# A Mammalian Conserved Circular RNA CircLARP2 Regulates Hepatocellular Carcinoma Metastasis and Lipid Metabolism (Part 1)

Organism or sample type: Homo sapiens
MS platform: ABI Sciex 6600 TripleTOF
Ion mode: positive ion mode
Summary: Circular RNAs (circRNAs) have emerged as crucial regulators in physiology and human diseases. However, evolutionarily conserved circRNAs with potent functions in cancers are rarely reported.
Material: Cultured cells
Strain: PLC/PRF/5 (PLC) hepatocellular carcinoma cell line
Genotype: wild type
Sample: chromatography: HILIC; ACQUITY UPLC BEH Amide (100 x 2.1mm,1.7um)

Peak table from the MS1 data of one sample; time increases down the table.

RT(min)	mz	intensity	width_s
12.56	615.568	1.8e6	10
12.56	1373.862	1.7e6	6
12.56	1504.203	1.7e6	7
12.56	1482.938	1.4e6	5
12.57	752.555	2.2e7	8
12.57	666.638	6.9e6	6
12.57	828.689	5.7e6	6
12.57	794.641	4.2e6	9
12.57	798.598	3.8e6	6
12.57	831.693	1.6e6	7
12.57	823.671	1.5e6	5
12.58	632.596	2.4e6	7
12.58	778.571	2.4e6	7
12.58	1486.156	2.1e6	6
12.58	651.552	2.1e6	6
12.58	768.521	2.1e6	6
12.58	1482.121	1.6e6	6
12.58	693.540	1.6e6	5
12.58	709.513	1.4e6	10
12.59	648.519	2.1e7	4
12.59	826.665	1.8e7	8
12.59	786.636	1.6e7	21
12.59	392.292	1.4e7	7
12.59	339.289	1.3e7	8
12.59	1460.140	1.3e7	7
12.59	802.689	1.0e7	7
12.59	614.586	9.3e6	5
12.59	944.709	7.2e6	7
12.59	462.297	4.4e6	6
12.59	294.315	3.8e6	6
12.59	641.417	3.8e6	7
12.59	654.579	3.3e6	5
12.59	792.634	3.1e6	10
12.59	1347.848	3.1e6	5
12.59	308.294	1.9e6	8
12.59	1490.152	1.6e6	6
12.61	625.443	1.8e7	5
12.61	780.589	1.6e7	6
12.61	1017.791	3.8e6	5
12.61	752.637	3.0e6	6
12.61	810.682	2.3e6	7
12.61	1530.219	1.5e6	5
12.61	1724.281	1.3e6	3
12.62	1702.300	6.6e6	5
12.62	591.495	6.6e6	4
12.62	1227.897	5.2e6	4
12.62	1010.688	3.1e6	4
12.62	1325.864	2.4e6	6
12.62	393.226	2.4e6	5
12.62	770.648	1.7e6	6
12.62	590.585	1.5e6	4
12.62	575.501	1.4e6	4
12.64	612.607	7.2e6	7
12.64	648.628	7.0e6	8
12.64	862.666	6.8e6	7
12.64	776.674	3.3e6	5
12.64	1565.232	3.3e6	3
12.64	792.670	2.5e6	8
12.64	640.622	2.3e6	6
12.65	1543.249	1.2e7	5
12.65	1785.409	2.1e6	4
12.65	1573.261	1.8e6	5
12.66	264.268	1.1e7	10
12.67	790.630	2.2e7	9
12.67	795.673	1.4e7	9
12.67	776.592	4.1e6	6
12.67	832.655	3.7e6	9
12.67	586.591	2.2e6	6
12.67	812.613	2.0e6	19
12.67	1613.329	2.0e6	10
12.67	1587.309	2.0e6	9
12.67	203.542	1.4e6	7
12.68	551.503	6.9e6	9
12.68	586.540	2.3e6	6
12.68	629.549	1.9e6	14
12.70	1637.847	4.5e6	8
12.70	217.849	1.7e6	6
12.70	1243.008	1.7e6	3
12.71	604.601	1.9e7	7
12.71	928.707	1.7e7	7
12.71	1648.343	6.6e6	5
12.71	226.120	3.2e6	10
12.71	265.271	2.3e6	9
12.71	1588.318	1.8e6	6
12.73	1655.338	6.1e6	8
12.74	1570.269	3.5e6	6
12.74	968.700	3.0e6	11
12.74	777.597	1.7e6	10
12.76	1630.328	1.0e7	8
12.76	852.639	6.5e6	10
12.76	769.656	5.3e6	8
12.76	1625.340	4.1e6	5
12.76	1569.264	2.2e6	9
12.76	822.632	1.5e6	14
12.77	733.590	4.8e6	6
12.77	1622.323	3.5e6	4
12.77	217.849	1.7e6	8
12.78	1574.332	1.2e7	6
12.78	578.521	1.0e7	7
12.78	1604.310	6.0e6	6
12.78	1136.802	4.3e6	5
12.78	1404.169	2.2e6	5
12.78	747.571	1.8e6	10
12.79	892.677	1.7e7	8
12.79	313.273	1.3e7	9
12.79	782.605	8.8e6	7
12.79	825.620	7.9e6	8
12.79	918.692	6.1e6	8
12.79	662.571	4.4e6	6
12.79	872.634	3.8e6	10
12.79	591.569	3.1e6	8
12.79	1229.495	3.0e6	5
12.79	615.569	3.0e6	8
12.79	778.569	1.4e6	11
12.81	341.304	3.0e6	10
12.81	854.601	2.3e6	6
12.81	808.618	1.6e6	9
12.82	851.676	4.6e6	9
12.82	1212.033	3.3e6	4
12.82	820.150	2.6e6	9
12.82	1430.186	2.4e6	12
12.82	818.606	2.4e6	9
12.82	1110.785	2.4e6	6
12.82	1596.303	1.9e6	5
12.82	579.525	1.8e6	6
12.83	838.628	2.2e7	8
12.83	577.518	2.2e7	8
12.83	864.643	1.6e7	12
12.83	612.555	1.4e7	7
12.83	633.484	6.9e6	6
12.83	718.571	5.7e6	10
12.83	846.621	4.7e6	11
12.83	314.276	3.2e6	9
12.83	667.526	3.2e6	6
12.83	750.576	3.1e6	8
12.83	311.257	2.9e6	6
12.83	575.501	2.9e6	10
12.83	848.615	2.7e6	4
12.83	661.612	2.4e6	9
12.83	1164.815	1.8e6	6
12.83	877.636	1.7e6	8
12.83	771.606	1.5e6	5
12.83	624.626	1.4e6	4
12.85	638.570	2.1e7	5
12.85	659.500	7.6e6	6
12.85	820.656	6.2e6	10
12.85	732.552	5.4e6	46
12.85	994.715	5.3e6	8
12.85	1238.048	3.4e6	6
12.85	666.602	2.7e6	6
12.85	1185.793	2.3e6	7
12.85	621.544	1.8e6	5
12.86	764.641	1.7e6	8
12.86	797.622	1.4e6	11
12.88	1148.802	3.9e6	8
12.88	861.681	3.8e6	9
12.88	1264.065	2.5e6	6
12.88	1163.813	2.0e6	7
12.88	601.516	1.5e6	15
12.88	576.505	1.5e6	7
12.89	890.659	7.8e6	10
12.89	782.565	3.8e6	15
12.89	821.660	3.0e6	9
12.89	1170.782	2.3e6	6
12.89	784.617	2.2e6	13
12.89	644.632	2.1e6	6
12.89	808.581	1.8e6	14
12.89	1130.791	1.8e6	5
12.89	880.618	1.7e6	10
12.89	759.607	1.5e6	10
12.90	776.592	4.0e6	10
12.90	768.587	2.2e6	11
12.90	897.639	1.9e6	12
12.90	582.581	1.6e6	5
12.92	851.636	9.4e6	7
12.92	552.570	2.5e6	6
12.92	1456.203	2.2e6	7
12.93	903.652	3.9e6	9
12.93	771.637	2.2e6	6
12.93	1648.348	1.9e6	6
12.95	1122.786	1.3e7	7
12.95	1144.767	1.2e7	7
12.95	618.617	6.8e6	6
12.95	1104.775	4.5e6	8
12.95	787.605	3.8e6	37
12.95	900.683	1.9e6	8
13.01	874.667	1.5e7	9
13.01	789.656	5.1e6	7
13.01	669.542	2.9e6	7
13.01	658.552	2.3e6	5
13.01	896.648	2.1e6	7
13.01	1154.813	2.0e6	8
13.01	674.605	1.6e6	5
13.01	656.594	1.6e6	5
13.01	766.571	1.4e6	14
13.02	620.596	2.2e7	7
13.02	974.748	7.6e6	6
13.02	996.731	6.7e6	4
13.02	634.612	6.6e6	7
13.02	650.643	6.5e6	7
